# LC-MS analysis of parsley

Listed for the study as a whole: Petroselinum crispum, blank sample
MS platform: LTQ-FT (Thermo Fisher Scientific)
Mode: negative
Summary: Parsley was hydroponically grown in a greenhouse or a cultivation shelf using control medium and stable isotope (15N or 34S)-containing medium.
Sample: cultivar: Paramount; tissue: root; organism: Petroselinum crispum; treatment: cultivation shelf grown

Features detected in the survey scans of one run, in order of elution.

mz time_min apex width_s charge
816.2725 46.54 3.2e4 18 1
723.2070 46.54 2.7e4 18 1
639.1364 46.54 1.9e4 21 -
687.2048 46.54 1.6e4 21 1
687.1949 46.54 1.3e4 12 1
1381.9081 46.54 1.3e4 21 -
722.1930 46.57 5.5e4 18 1
919.1986 46.57 4.2e4 16 1
1295.3702 46.57 3.5e4 12 1
557.2244 46.57 2.2e4 18 -
614.1986 46.57 1.8e4 22 -
593.1379 46.57 1.8e4 12 1
1316.3555 46.57 1.5e4 14 1
720.2228 46.57 1.5e4 18 -
552.7783 46.57 1.5e4 20 -
727.1725 46.60 4.2e4 14 1
629.1282 46.60 4.0e4 21 1
673.2139 46.60 2.7e4 36 -
687.2105 46.60 2.6e4 12 -
687.2505 46.60 1.9e4 14 -
981.2326 46.63 3.8e4 20 1
1281.3354 46.63 1.9e4 12 1
1223.2896 46.63 1.8e4 12 1
821.2516 46.63 1.8e4 18 -
869.3076 46.63 1.6e4 51 1
751.2288 46.63 1.4e4 21 -
552.7892 46.63 1.4e4 14 -
1167.4537 46.66 3.9e4 12 1
690.9543 46.66 1.9e4 12 -
1075.3120 46.66 1.6e4 20 1
1085.3740 46.69 1.9e4 16 -
973.2277 46.69 1.6e4 20 1
589.1773 46.69 1.5e4 11 -
595.2975 46.69 1.4e4 12 -
1043.3643 46.69 1.4e4 16 -
1207.3748 46.69 1.3e4 7 1
595.1664 46.75 3.8e4 11 1
589.1202 46.75 2.7e4 32 -
690.9356 46.75 1.4e4 12 -
389.0879 46.78 1.8e4 23 -
491.2135 46.81 6.5e4 15 1
463.2551 46.81 6.5e4 12 1
563.1983 46.83 5.9e4 15 1
883.3032 46.83 3.8e4 22 1
511.0553 46.83 3.0e4 16 -
489.1978 46.86 5.1e4 14 -
1167.3231 46.86 1.4e4 11 1
593.2816 46.89 1.6e4 16 -
582.2493 46.89 1.4e4 11 1
1029.2163 46.89 1.3e4 14 1
719.2192 46.91 3.2e4 18 -
1337.3810 46.93 4.3e4 12 1
1139.3490 46.93 1.8e4 9 1
735.2135 46.93 1.6e4 17 -
449.1667 46.93 1.5e4 16 -
674.2173 46.93 1.3e4 14 -
577.2870 46.96 3.2e4 32 1
605.1378 46.96 2.7e4 8 1
749.0664 46.96 2.0e4 20 1
748.0582 46.96 1.7e4 18 -
931.2156 46.96 1.6e4 17 2
1161.2073 46.96 1.4e4 12 -
649.1799 46.96 1.4e4 14 -
633.0947 46.96 1.4e4 11 -
545.1306 46.99 5.7e4 18 1
649.1192 46.99 2.3e4 23 -
690.9335 46.99 2.1e4 6 -
1067.3277 46.99 2.1e4 12 1
649.1700 46.99 1.7e4 15 -
552.7476 46.99 1.5e4 16 -
1381.8409 46.99 1.3e4 17 -
573.1830 47.01 3.8e4 18 1
648.1860 47.01 3.2e4 19 1
1083.3222 47.01 2.9e4 11 1
129.8305 47.01 2.1e4 17 -
552.7639 47.01 1.7e4 25 -
920.2242 47.01 1.6e4 12 1
1099.3171 47.01 1.6e4 14 1
681.1340 47.01 1.4e4 17 -
1297.3349 47.04 2.9e4 14 1
999.3000 47.04 1.7e4 16 1
1245.8028 47.04 1.6e4 10 -
789.6519 47.04 1.3e4 23 -
1213.2919 47.07 5.8e4 22 1
1105.3059 47.07 1.6e4 20 1
552.7555 47.07 1.4e4 17 -
1099.2232 47.09 2.9e4 13 1
603.1934 47.09 2.1e4 19 -
507.0816 47.14 1.9e4 30 -
832.2759 47.14 1.5e4 28 -
457.1351 47.14 1.5e4 16 -
413.1454 47.17 4.7e4 14 1
877.2775 47.17 4.2e4 14 1
571.2190 47.17 2.3e4 16 -
459.1508 47.20 5.6e4 14 1
801.2615 47.20 4.7e4 11 1
981.3050 47.20 3.4e4 13 1
873.3035 47.20 3.0e4 11 1
715.2091 47.20 1.9e4 13 1
759.2504 47.20 1.8e4 14 -
1021.2840 47.20 1.4e4 17 1
669.2034 47.22 2.7e4 13 1
701.2088 47.22 2.3e4 13 1
529.1388 47.22 1.9e4 16 -
733.2349 47.22 1.3e4 21 1
1065.3115 47.25 5.4e4 19 1
505.2293 47.25 3.8e4 13 1
710.3079 47.25 2.5e4 13 1
979.3108 47.25 1.7e4 15 -
1145.3752 47.25 1.3e4 10 1
415.1610 47.28 5.7e4 13 1
831.3296 47.28 3.5e4 10 1
545.1879 47.28 3.4e4 16 1
371.1711 47.28 3.4e4 16 -
745.2195 47.28 1.6e4 13 -
889.2409 47.28 1.5e4 15 1
617.0487 47.28 1.3e4 32 1
478.1566 47.28 1.3e4 10 -
1103.4000 47.30 2.7e4 13 1
659.2554 47.30 2.4e4 15 1
499.1825 47.30 1.3e4 13 -
847.2674 47.33 6.1e4 12 1
479.2135 47.33 1.4e4 23 -
833.3465 47.33 1.4e4 10 -
1143.3956 47.36 3.8e4 12 1
923.2988 47.36 2.9e4 25 -
756.1724 47.36 1.3e4 14 -
1159.3329 47.39 6.4e4 12 1
1119.3374 47.39 3.7e4 10 1
831.2719 47.39 3.6e4 26 -
856.2677 47.39 2.5e4 14 1
477.1040 47.39 2.4e4 15 1
1083.2541 47.39 2.1e4 20 -
869.3072 47.39 2.0e4 20 1
763.2011 47.39 1.8e4 12 1
1041.3268 47.42 5.6e4 14 1
494.0942 47.42 3.1e4 12 -
491.2134 47.42 3.0e4 17 1
560.1411 47.42 2.3e4 14 1
790.2200 47.42 2.0e4 14 1
1377.3785 47.42 1.6e4 22 1
614.2034 47.42 1.5e4 7 -
625.2140 47.42 1.4e4 17 -
181.0713 47.42 1.4e4 52 -
552.7862 47.42 1.3e4 17 -
565.1718 47.45 5.6e4 14 1
773.2079 47.45 1.7e4 9 -
653.1712 47.45 1.5e4 12 -
540.1201 47.45 1.4e4 20 -
627.1566 47.48 2.4e4 15 -
899.3208 47.48 1.8e4 11 1
1195.4477 47.51 2.2e4 9 -
924.3021 47.51 1.3e4 31 -
887.3179 47.51 1.3e4 15 -
679.1516 47.54 7.2e4 11 1
909.3202 47.54 5.1e4 20 1
629.1722 47.54 3.5e4 19 1
575.2715 47.54 2.0e4 20 1
733.1986 47.54 1.7e4 12 1
749.0667 47.54 1.7e4 18 -
635.1616 47.54 1.3e4 11 -
865.1946 47.58 4.0e4 10 2
743.2554 47.58 2.1e4 18 1
1013.2578 47.58 1.8e4 8 2
368.5134 47.58 1.5e4 8 -
1190.2734 47.58 1.5e4 16 2
931.2163 47.61 3.1e4 18 2
1329.3021 47.61 2.3e4 8 1
1081.3589 47.61 2.1e4 14 1
1077.3667 47.61 2.0e4 14 -
993.2611 47.61 1.7e4 18 2
935.4354 47.61 1.7e4 10 -
606.6426 47.61 1.3e4 16 -
614.1897 47.64 3.5e4 20 -
690.9609 47.64 3.3e4 20 -
631.1130 47.64 2.4e4 18 -
1381.8860 47.64 2.2e4 27 -
1417.4590 47.64 1.7e4 10 -
1105.5160 47.64 1.7e4 20 -
373.1868 47.64 1.7e4 14 -
717.1285 47.64 1.6e4 10 -
1358.8765 47.64 1.6e4 10 -
573.1833 47.64 1.5e4 20 -
883.2522 47.64 1.4e4 10 2
1023.3357 47.68 3.3e4 16 1
1033.2969 47.68 2.4e4 14 2
419.1925 47.68 2.0e4 30 -
509.2243 47.68 1.7e4 12 -
502.5214 47.68 1.7e4 18 -
325.1622 47.68 1.6e4 20 -
545.1309 47.68 1.4e4 12 -
1113.3701 47.68 1.4e4 10 -
608.1701 47.68 1.4e4 16 -
368.5177 47.68 1.4e4 23 -
605.1380 47.71 6.7e4 20 1
971.1955 47.71 3.5e4 14 2
1105.3102 47.71 3.3e4 16 -
1020.2475 47.71 2.6e4 12 2
599.2138 47.71 2.5e4 14 -
627.1471 47.71 1.6e4 10 -
1296.7726 47.71 1.5e4 10 2
421.0811 47.75 3.0e4 24 -
1104.3063 47.75 3.0e4 20 2
654.1643 47.75 2.5e4 18 -
577.2870 47.75 2.4e4 16 -
1429.8877 47.75 1.9e4 8 2
539.5831 47.75 1.3e4 12 -
1001.1734 47.78 2.5e4 16 2
1071.2309 47.78 2.5e4 10 -
1429.3813 47.78 2.3e4 12 1
1337.3770 47.78 1.8e4 18 -
784.1659 47.78 1.7e4 16 -
605.1656 47.78 1.7e4 45 -
1294.2558 47.78 1.5e4 14 -
747.1124 47.78 1.5e4 35 -
649.0945 47.78 1.4e4 43 -
263.2222 47.78 1.3e4 16 -
1301.7980 47.81 5.3e4 35 -
1255.3052 47.81 3.0e4 18 -
779.1875 47.81 2.8e4 6 -
606.1425 47.81 2.5e4 19 -
840.1527 47.81 2.4e4 47 -
527.0765 47.81 2.2e4 37 -
450.7894 47.81 1.9e4 37 -
511.1458 47.81 1.5e4 10 -
713.1403 47.81 1.5e4 20 -
615.2303 47.81 1.4e4 14 -
1115.2904 47.84 6.0e4 12 1
974.1775 47.84 4.9e4 18 2
614.1481 47.84 4.6e4 27 -
846.0789 47.84 4.4e4 43 -
483.7241 47.84 4.0e4 41 -
966.1318 47.84 3.5e4 45 -
345.4616 47.84 2.9e4 15 -
649.1701 47.84 2.5e4 45 -
517.5967 47.84 2.0e4 47 -
747.0958 47.88 6.6e4 45 -
1125.8873 47.88 4.3e4 37 -
847.0750 47.88 4.2e4 47 -
129.8305 47.88 4.2e4 25 -
1299.6270 47.88 4.0e4 27 1
1105.4809 47.88 3.6e4 18 -
674.4887 47.88 3.5e4 45 -
841.1346 47.88 3.0e4 43 -
605.1283 47.88 2.1e4 11 -
516.7293 47.88 1.9e4 41 -
975.1701 47.88 1.5e4 37 -
1127.6516 47.91 6.1e4 37 -
976.7239 47.91 5.8e4 37 -
1048.2405 47.91 5.0e4 25 1
1122.3757 47.91 5.0e4 37 -
690.9281 47.91 4.7e4 25 -
1348.9410 47.91 3.5e4 43 -
1301.2101 47.91 3.3e4 27 -
562.5157 47.91 2.7e4 41 -
368.4975 47.91 2.6e4 21 -
502.4972 47.91 2.5e4 23 -
963.5443 47.91 2.4e4 31 -
519.9650 47.91 2.1e4 45 -
559.8901 47.91 2.1e4 43 -
921.2292 47.91 2.0e4 24 -
745.5475 47.91 2.0e4 47 -
448.5418 47.91 1.9e4 35 -
611.6094 47.91 1.8e4 47 -
263.2172 47.91 1.7e4 18 -
649.1596 47.95 7.0e4 41 -
959.6900 47.95 6.7e4 41 -
560.3258 47.95 5.8e4 43 -
690.9113 47.95 5.3e4 11 -
649.1088 47.95 4.1e4 21 -
1143.2866 47.95 3.7e4 17 -
480.4944 47.95 2.8e4 45 -
480.1740 47.95 2.3e4 41 -
448.2624 47.95 2.3e4 39 -
844.0945 47.95 2.1e4 25 -
564.7226 47.95 2.1e4 43 -
502.4871 47.95 1.9e4 15 -
368.4927 47.95 1.8e4 21 -
517.4723 47.95 1.7e4 19 -
1093.3431 47.95 1.7e4 31 -
561.1997 47.99 6.6e4 41 -
677.0267 47.99 6.3e4 43 -
675.7553 47.99 5.9e4 41 -
610.5718 47.99 4.8e4 43 -
839.1731 47.99 4.5e4 43 -
552.7547 47.99 4.0e4 29 -
552.7677 47.99 3.9e4 31 -
479.8538 47.99 3.6e4 43 -
845.0853 47.99 3.4e4 37 -
671.9695 47.99 3.3e4 43 -
520.7175 47.99 3.1e4 43 -
960.9718 47.99 2.5e4 41 -
749.4299 47.99 2.4e4 25 -
345.4816 47.99 2.2e4 21 -
502.5098 47.99 2.2e4 37 -
480.8155 47.99 2.2e4 37 -
325.1547 47.99 2.2e4 27 -
564.2798 47.99 2.0e4 43 -
649.1753 47.99 2.0e4 47 -
748.6502 48.02 6.2e4 41 -
649.1182 48.02 5.4e4 23 -
614.1830 48.02 5.0e4 31 -
518.4667 48.02 4.4e4 43 -
690.9544 48.02 4.4e4 25 -
1354.0178 48.02 4.1e4 39 -
1343.9036 48.02 3.6e4 37 -
613.6960 48.02 3.6e4 39 -
483.0747 48.02 3.6e4 43 -
519.5897 48.02 3.4e4 37 2
450.5072 48.02 3.0e4 39 -
449.9441 48.02 2.8e4 35 -
520.3409 48.02 2.3e4 41 -
520.9688 48.02 1.8e4 43 -
1302.2103 48.02 1.8e4 15 -
449.3822 48.02 1.7e4 50 -
425.1957 48.02 1.5e4 21 -
673.2268 48.06 5.4e4 45 -
481.1370 48.06 5.3e4 43 -
614.1611 48.06 4.7e4 27 -
518.8404 48.06 4.2e4 43 -
649.1098 48.06 4.0e4 22 -
751.7780 48.06 3.4e4 33 -
789.6294 48.06 3.3e4 27 -
560.7624 48.06 3.1e4 41 -
561.6377 48.06 2.9e4 41 -
368.5048 48.06 2.0e4 27 -
1177.2342 48.06 2.0e4 22 -
450.2255 48.06 1.8e4 35 -
649.1975 48.06 1.7e4 33 -
649.0911 48.06 1.6e4 45 -
1124.1287 48.09 6.6e4 37 -
563.8377 48.09 5.4e4 39 -
559.4547 48.09 3.3e4 45 -
974.6675 48.09 3.1e4 35 -
1129.4203 48.09 2.8e4 35 -
517.3486 48.09 2.7e4 41 -
977.2252 48.09 2.6e4 31 -
516.2352 48.09 2.2e4 41 -
646.0310 48.09 1.8e4 35 -
521.0943 48.09 1.6e4 37 -
521.2199 48.09 1.4e4 23 -
1120.6281 48.13 6.8e4 37 -
690.9419 48.13 4.7e4 27 -
615.7963 48.13 3.6e4 43 -
518.0935 48.13 3.2e4 41 -
345.4768 48.13 3.2e4 34 -
685.1169 48.13 3.0e4 42 -
481.7812 48.13 2.4e4 45 -
1153.4012 48.13 2.3e4 15 -
1299.7031 48.13 2.2e4 21 -
451.0721 48.13 2.1e4 37 -
425.2023 48.13 2.1e4 35 -
537.5792 48.13 1.4e4 17 -
359.7363 48.13 1.4e4 11 -
649.2651 48.13 1.3e4 35 -
974.1791 48.17 6.0e4 21 1
1034.2243 48.17 5.1e4 16 1
482.1038 48.17 3.7e4 43 -
649.1649 48.17 2.9e4 42 -
975.6859 48.17 2.1e4 31 -
648.9469 48.17 1.5e4 33 -
1300.6197 48.17 1.5e4 14 -
649.2049 48.17 1.4e4 34 -
614.1950 48.20 4.5e4 16 -
690.9663 48.20 3.7e4 15 -
129.8305 48.20 3.4e4 15 -
552.7768 48.20 3.2e4 15 -
627.2296 48.20 3.2e4 17 -
831.2207 48.20 3.1e4 44 1
789.6820 48.20 2.7e4 10 -
513.1552 48.20 1.8e4 26 -
649.0719 48.20 1.5e4 35 -
627.1460 48.20 1.3e4 8 -
652.2786 48.20 1.3e4 19 -
649.1899 48.20 1.3e4 47 -
1129.3616 48.20 1.3e4 10 -
605.1376 48.23 4.7e4 18 1
614.2038 48.23 4.2e4 8 -
931.2161 48.23 3.2e4 12 2
1326.7474 48.23 2.8e4 8 -
1001.1753 48.23 2.8e4 13 -
368.5228 48.23 1.8e4 12 -
1213.2925 48.23 1.8e4 18 -
712.1369 48.26 5.6e4 24 1
778.1837 48.26 5.5e4 23 1
783.1628 48.26 3.4e4 54 -
999.3000 48.26 1.7e4 9 -
713.1722 48.30 3.2e4 11 -
1139.3501 48.30 2.6e4 11 -
857.2255 48.30 2.5e4 7 2
528.0871 48.30 1.4e4 12 -
783.2513 48.33 3.6e4 13 1
415.1611 48.33 2.2e4 11 -
641.2095 48.33 2.0e4 9 -
1381.8939 48.33 1.7e4 7 -
816.2807 48.33 1.4e4 22 -
371.1711 48.33 1.2e4 11 -
489.1979 48.36 4.6e4 16 1
563.1409 48.36 3.4e4 168 -
417.1768 48.36 3.4e4 15 1
